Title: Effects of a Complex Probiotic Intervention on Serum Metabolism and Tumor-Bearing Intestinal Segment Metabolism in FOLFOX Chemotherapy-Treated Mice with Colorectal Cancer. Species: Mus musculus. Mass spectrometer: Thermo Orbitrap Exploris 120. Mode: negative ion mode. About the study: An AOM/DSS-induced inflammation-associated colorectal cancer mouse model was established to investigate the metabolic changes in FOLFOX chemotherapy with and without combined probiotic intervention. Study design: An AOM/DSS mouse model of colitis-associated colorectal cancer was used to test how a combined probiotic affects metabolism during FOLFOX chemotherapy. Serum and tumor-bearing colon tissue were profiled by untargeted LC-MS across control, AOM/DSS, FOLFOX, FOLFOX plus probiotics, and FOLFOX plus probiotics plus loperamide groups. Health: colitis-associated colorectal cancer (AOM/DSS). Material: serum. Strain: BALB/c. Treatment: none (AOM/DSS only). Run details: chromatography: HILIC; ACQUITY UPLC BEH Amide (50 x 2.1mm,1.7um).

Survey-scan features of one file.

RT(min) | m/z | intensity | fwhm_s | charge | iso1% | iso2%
1.52 | 942.678 | 1.8e5 | 30 | - | - | -
1.52 | 1103.019 | 1.7e5 | 27 | 2 | 99 | -
1.52 | 876.667 | 1.6e5 | 19 | - | - | -
1.52 | 1056.006 | 1.6e5 | 29 | - | - | -
1.52 | 803.999 | 1.6e5 | 28 | - | - | -
1.52 | 1078.263 | 1.4e5 | 9 | 2 | 85 | -
1.52 | 1171.518 | 1.3e5 | 9 | - | - | -
1.52 | 906.254 | 1.3e5 | 25 | - | - | -
1.52 | 1108.012 | 1.2e5 | 11 | - | - | -
1.52 | 93.511 | 1.1e5 | 9 | - | - | -
1.52 | 919.254 | 1.0e5 | 5 | - | - | -
1.53 | 1054.009 | 5.2e5 | 30 | - | - | -
1.53 | 1014.014 | 4.1e5 | 29 | - | - | -
1.53 | 1013.348 | 3.3e5 | 28 | - | - | -
1.53 | 1079.512 | 2.5e5 | 29 | - | - | -
1.53 | 1172.268 | 2.4e5 | 29 | 2 | 85 | -
1.53 | 1064.763 | 2.0e5 | 27 | 2 | 99 | -
1.53 | 1076.016 | 1.9e5 | 21 | - | - | -
1.53 | 1185.019 | 1.5e5 | 27 | - | - | -
1.53 | 827.581 | 1.3e5 | 9 | - | - | -
1.53 | 798.657 | 1.3e5 | 9 | - | - | -
1.55 | 947.004 | 5.1e5 | 29 | 2 | 59 | -
1.55 | 1052.513 | 2.5e5 | 21 | - | - | -
1.55 | 1157.019 | 1.9e5 | 23 | - | - | -
1.55 | 1012.014 | 1.8e5 | 29 | - | - | -
1.55 | 657.997 | 1.5e5 | 4 | - | - | -
1.55 | 1183.523 | 1.5e5 | 3 | 2 | 97 | -
1.55 | 1161.016 | 1.4e5 | 7 | - | - | -
1.55 | 236.092 | 1.1e5 | 9 | - | - | -
1.56 | 1031.681 | 2.5e5 | 14 | - | - | -
1.56 | 943.759 | 2.2e5 | 29 | - | - | -
1.56 | 1104.517 | 2.2e5 | 21 | 2 | 134 | -
1.56 | 903.259 | 1.7e5 | 27 | 2 | 121 | -
1.56 | 1025.013 | 1.2e5 | 19 | 2 | 138 | -
1.56 | 1079.262 | 1.2e5 | 23 | - | - | -
1.56 | 971.509 | 1.1e5 | 7 | - | - | -
1.57 | 833.628 | 1.7e6 | 11 | 1 | 49 | 44
1.57 | 945.507 | 8.5e5 | 29 | - | - | -
1.57 | 943.011 | 6.9e5 | 29 | - | - | -
1.57 | 94.183 | 4.7e5 | 7 | - | - | -
1.57 | 918.007 | 2.8e5 | 13 | - | - | -
1.57 | 797.648 | 2.5e5 | 13 | - | - | -
1.57 | 94.294 | 2.2e5 | 11 | - | - | -
1.57 | 305.053 | 2.2e5 | 5 | - | - | -
1.57 | 93.959 | 2.2e5 | 10 | - | - | -
1.57 | 1080.010 | 2.2e5 | 19 | - | - | -
1.57 | 1146.266 | 2.1e5 | 26 | 2 | 72 | -
1.57 | 916.509 | 2.1e5 | 29 | - | - | -
1.57 | 729.501 | 1.8e5 | 29 | - | - | -
1.57 | 470.279 | 1.4e5 | 5 | - | - | -
1.57 | 1065.012 | 1.2e5 | 7 | - | - | -
1.57 | 1119.264 | 1.2e5 | 8 | - | - | -
1.57 | 839.255 | 1.2e5 | 7 | - | - | -
1.58 | 907.601 | 2.8e5 | 11 | - | - | -
1.58 | 906.603 | 2.0e5 | 9 | - | - | -
1.58 | 1013.758 | 1.7e5 | 22 | - | - | -
1.58 | 928.761 | 1.5e5 | 7 | - | - | -
1.58 | 861.659 | 1.5e5 | 11 | - | - | -
1.58 | 1103.518 | 1.4e5 | 5 | - | - | -
1.58 | 94.070 | 1.1e5 | 6 | - | - | -
1.58 | 919.557 | 1.1e5 | 5 | - | - | -
1.58 | 167.034 | 1.1e5 | 3 | - | - | -
1.58 | 409.984 | 1.0e5 | 5 | - | - | -
1.58 | 94.405 | 1.0e5 | 6 | - | - | -
1.58 | 948.999 | 9.0e4 | 6 | - | - | -
1.59 | 1051.013 | 3.8e5 | 30 | - | - | -
1.59 | 836.505 | 3.6e5 | 29 | - | - | -
1.59 | 871.687 | 2.2e5 | 10 | - | - | -
1.59 | 905.256 | 2.1e5 | 16 | 3 | 186 | -
1.59 | 903.588 | 1.9e5 | 12 | - | - | -
1.59 | 976.682 | 1.8e5 | 28 | - | - | -
1.59 | 795.638 | 1.5e5 | 5 | - | - | -
1.59 | 1067.260 | 1.4e5 | 3 | - | - | -
1.59 | 816.583 | 1.2e5 | 7 | - | - | -
1.59 | 869.674 | 1.2e5 | 3 | - | - | -
1.59 | 922.577 | 1.1e5 | 9 | - | - | -
1.59 | 1034.011 | 1.1e5 | 12 | - | - | -
1.59 | 294.178 | 9.1e4 | 10 | - | - | -
1.60 | 739.551 | 1.1e6 | 7 | 1 | 42 | -
1.60 | 1077.516 | 2.6e5 | 29 | - | - | -
1.60 | 941.013 | 1.7e5 | 28 | - | - | -
1.60 | 892.504 | 1.4e5 | 28 | - | - | -
1.61 | 945.341 | 2.0e5 | 30 | - | - | -
1.61 | 1185.518 | 1.6e5 | 26 | - | - | -
1.61 | 1091.764 | 1.3e5 | 3 | - | - | -
1.61 | 551.327 | 9.4e4 | 5 | - | - | -
1.62 | 87.972 | 4.4e5 | 31 | - | - | -
1.62 | 1106.013 | 2.4e5 | 19 | - | - | -
1.62 | 317.224 | 2.1e5 | 24 | - | - | -
1.62 | 1076.017 | 1.2e5 | 3 | - | - | -
1.62 | 1187.514 | 1.0e5 | 5 | - | - | -
1.62 | 889.008 | 9.6e4 | 5 | - | - | -
1.62 | 642.425 | 8.7e4 | 4 | - | - | -
1.63 | 1145.267 | 1.8e5 | 27 | - | - | -
1.63 | 1049.514 | 1.3e5 | 5 | - | - | -
1.63 | 765.337 | 1.1e5 | 3 | - | - | -
1.65 | 309.206 | 2.3e5 | 10 | - | - | -
1.65 | 291.209 | 1.5e5 | 20 | - | - | -
1.66 | 315.208 | 2.3e5 | 24 | - | - | -
1.66 | 1051.512 | 2.2e5 | 28 | - | - | -
1.66 | 1184.520 | 1.4e5 | 26 | - | - | -
1.66 | 1107.511 | 1.3e5 | 4 | - | - | -
1.66 | 604.995 | 1.2e5 | 3 | - | - | -
1.67 | 128.035 | 1.7e6 | 16 | - | - | -
1.67 | 117.055 | 8.5e5 | 3 | - | - | -
1.67 | 81.948 | 5.9e5 | 3 | - | - | -
1.67 | 730.000 | 3.1e5 | 30 | - | - | -
1.67 | 1105.514 | 2.4e5 | 6 | - | - | -
1.67 | 105.019 | 2.3e5 | 24 | - | - | -
1.67 | 1019.340 | 2.3e5 | 21 | - | - | -
1.67 | 319.240 | 1.8e5 | 22 | - | - | -
1.68 | 152.002 | 1.8e6 | 3 | - | - | -
1.68 | 221.029 | 1.7e6 | 3 | - | - | -
1.68 | 579.388 | 1.3e6 | 3 | - | - | -
1.68 | 443.255 | 1.2e6 | 3 | - | - | -
1.68 | 82.060 | 1.1e6 | 3 | - | - | -
1.68 | 162.022 | 7.8e5 | 2 | - | - | -
1.68 | 71.014 | 7.8e5 | 3 | - | - | -
1.68 | 361.201 | 7.5e5 | 4 | 1 | 21 | -
1.68 | 273.170 | 7.2e5 | 3 | - | - | -
1.68 | 137.986 | 5.1e5 | 3 | - | - | -
1.68 | 445.252 | 4.3e5 | 2 | - | - | -
1.68 | 149.045 | 3.7e5 | 4 | - | - | -
1.68 | 186.077 | 3.5e5 | 4 | - | - | -
1.68 | 116.035 | 3.2e5 | 16 | - | - | -
1.68 | 137.035 | 3.2e5 | 3 | - | - | -
1.68 | 142.050 | 2.6e5 | 16 | - | - | -
1.68 | 145.050 | 2.1e5 | 11 | - | - | -
1.69 | 74.024 | 1.4e6 | 3 | - | - | -
1.69 | 817.596 | 1.3e6 | 3 | 1 | 61 | -
1.69 | 779.580 | 1.3e6 | 3 | 1 | 55 | 45
1.69 | 761.536 | 1.3e6 | 3 | - | - | -
1.69 | 789.566 | 1.2e6 | 3 | - | - | -
1.69 | 230.039 | 1.1e6 | 3 | - | - | -
1.69 | 655.423 | 9.0e5 | 3 | - | - | -
1.69 | 85.063 | 8.1e5 | 4 | - | - | -
1.69 | 303.011 | 7.1e5 | 3 | - | - | -
1.69 | 311.222 | 6.7e5 | 5 | - | - | -
1.69 | 332.075 | 6.4e5 | 3 | - | - | -
1.69 | 820.550 | 6.2e5 | 7 | - | - | -
1.69 | 777.565 | 6.2e5 | 4 | 1 | 70 | -
1.69 | 165.837 | 5.7e5 | 3 | - | - | -
1.69 | 874.664 | 5.3e5 | 5 | 1 | 48 | -
1.69 | 807.613 | 5.1e5 | 3 | - | - | -
1.69 | 805.603 | 5.0e5 | 7 | 1 | 59 | -
1.69 | 226.011 | 4.8e5 | 9 | - | - | -
1.69 | 815.582 | 4.6e5 | 3 | - | - | -
1.69 | 84.839 | 4.3e5 | 3 | - | - | -
1.69 | 209.031 | 4.1e5 | 4 | - | - | -
1.69 | 144.045 | 3.7e5 | 3 | - | - | -
1.69 | 85.175 | 3.6e5 | 3 | - | - | -
1.69 | 921.580 | 3.4e5 | 4 | - | - | -
1.69 | 287.089 | 3.3e5 | 4 | - | - | -
1.69 | 896.583 | 3.1e5 | 5 | - | - | -
1.69 | 119.034 | 2.9e5 | 9 | - | - | -
1.69 | 147.066 | 2.8e5 | 5 | - | - | -
1.69 | 831.612 | 2.7e5 | 11 | - | - | -
1.69 | 857.514 | 2.7e5 | 4 | - | - | -
1.69 | 837.634 | 2.6e5 | 4 | - | - | -
1.69 | 85.285 | 2.6e5 | 3 | - | - | -
1.70 | 82.170 | 1.8e6 | 6 | - | - | -
1.70 | 283.190 | 1.2e6 | 3 | - | - | -
1.70 | 215.032 | 1.1e6 | 6 | - | - | -
1.70 | 883.615 | 1.1e6 | 5 | 1 | 62 | -
1.70 | 790.568 | 1.0e6 | 5 | - | - | -
1.70 | 136.891 | 9.2e5 | 4 | - | - | -
1.70 | 227.043 | 9.2e5 | 6 | - | - | -
1.70 | 82.282 | 8.3e5 | 5 | - | - | -
1.70 | 191.019 | 6.5e5 | 6 | - | - | -
1.70 | 81.724 | 6.5e5 | 6 | - | - | -
1.70 | 119.946 | 6.4e5 | 4 | - | - | -
1.70 | 749.533 | 6.4e5 | 5 | - | - | -
1.70 | 617.270 | 6.2e5 | 14 | - | - | -
1.70 | 839.493 | 5.8e5 | 4 | 1 | 50 | 81
1.70 | 919.593 | 5.6e5 | 2 | - | - | -
1.70 | 226.995 | 5.0e5 | 6 | - | - | -
1.70 | 296.099 | 4.9e5 | 5 | - | - | -
1.70 | 825.520 | 4.8e5 | 3 | - | - | -
1.70 | 200.032 | 4.8e5 | 10 | - | - | -
1.70 | 157.061 | 4.7e5 | 5 | - | - | -
1.70 | 869.423 | 4.6e5 | 3 | - | - | -
1.70 | 217.029 | 4.5e5 | 5 | - | - | -
1.70 | 231.027 | 3.9e5 | 5 | - | - | -
1.70 | 843.657 | 3.1e5 | 7 | - | - | -
1.70 | 135.894 | 2.8e5 | 7 | - | - | -
1.70 | 895.577 | 2.8e5 | 3 | - | - | -
1.70 | 90.027 | 2.5e5 | 14 | - | - | -
1.70 | 276.075 | 2.4e5 | 3 | - | - | -
1.70 | 198.017 | 2.3e5 | 8 | - | - | -
1.70 | 112.015 | 2.3e5 | 12 | - | - | -
1.70 | 716.578 | 2.1e5 | 3 | - | - | -
1.70 | 659.054 | 1.9e5 | 36 | - | - | -
1.70 | 202.029 | 1.8e5 | 3 | - | - | -
1.70 | 803.627 | 1.8e5 | 3 | - | - | -
1.70 | 833.515 | 1.6e5 | 5 | - | - | -
1.70 | 299.185 | 1.5e5 | 5 | - | - | -
1.71 | 163.060 | 1.5e6 | 4 | - | - | -
1.71 | 285.206 | 1.3e6 | 5 | 1 | 25 | -
1.71 | 112.985 | 8.6e5 | 22 | - | - | -
1.71 | 298.069 | 8.5e5 | 13 | - | - | -
